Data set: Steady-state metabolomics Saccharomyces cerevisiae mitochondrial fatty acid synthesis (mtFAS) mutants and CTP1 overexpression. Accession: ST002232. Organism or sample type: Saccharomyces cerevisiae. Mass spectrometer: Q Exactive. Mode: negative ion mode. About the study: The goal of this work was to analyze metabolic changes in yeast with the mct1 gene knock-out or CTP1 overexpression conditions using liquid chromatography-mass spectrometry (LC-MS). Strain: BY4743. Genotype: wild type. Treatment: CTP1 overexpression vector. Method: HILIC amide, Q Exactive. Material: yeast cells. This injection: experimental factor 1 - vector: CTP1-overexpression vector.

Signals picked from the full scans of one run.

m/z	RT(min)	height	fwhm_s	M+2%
116.929	1.08	3.0e7	8	-
96.960	1.09	1.1e8	2	-
134.895	1.11	5.1e7	1	-
96.960	1.17	4.4e7	14	-
107.037	1.21	6.4e7	1	-
145.052	1.21	6.1e7	1	5
131.036	1.21	5.7e7	1	18
120.057	1.21	5.6e7	1	-
132.057	1.21	5.4e7	1	-
83.025	1.21	5.1e7	1	-
157.052	1.21	4.7e7	1	-
121.052	1.21	4.5e7	1	25
91.030	1.21	4.3e7	1	-
171.068	1.21	4.2e7	1	-
107.045	1.21	4.0e7	1	92
90.010	1.21	3.0e7	1	6
134.036	1.21	2.6e7	1	-
116.026	1.21	2.5e7	1	-
83.025	1.23	3.2e7	1	-
145.052	1.28	7.4e7	3	-
107.037	1.28	7.4e7	2	-
131.037	1.28	7.1e7	2	1
83.025	1.28	4.8e7	3	-
121.052	1.28	4.5e7	3	-
107.045	1.28	4.1e7	3	-
172.063	1.28	3.2e7	3	-
90.010	1.28	3.1e7	1	-
83.025	1.31	3.4e7	1	-
131.037	1.34	8.0e7	3	-
90.010	1.34	4.0e7	2	-
116.026	1.34	2.7e7	3	-
107.037	1.35	7.6e7	2	-
83.025	1.35	5.0e7	2	-
91.030	1.35	3.4e7	2	-
159.068	1.35	3.2e7	2	-
121.052	1.36	4.8e7	3	-
106.043	1.41	2.7e7	1	-
83.025	1.43	6.0e7	3	-
91.030	1.43	4.0e7	9	-
474.286	1.44	3.3e7	5	-
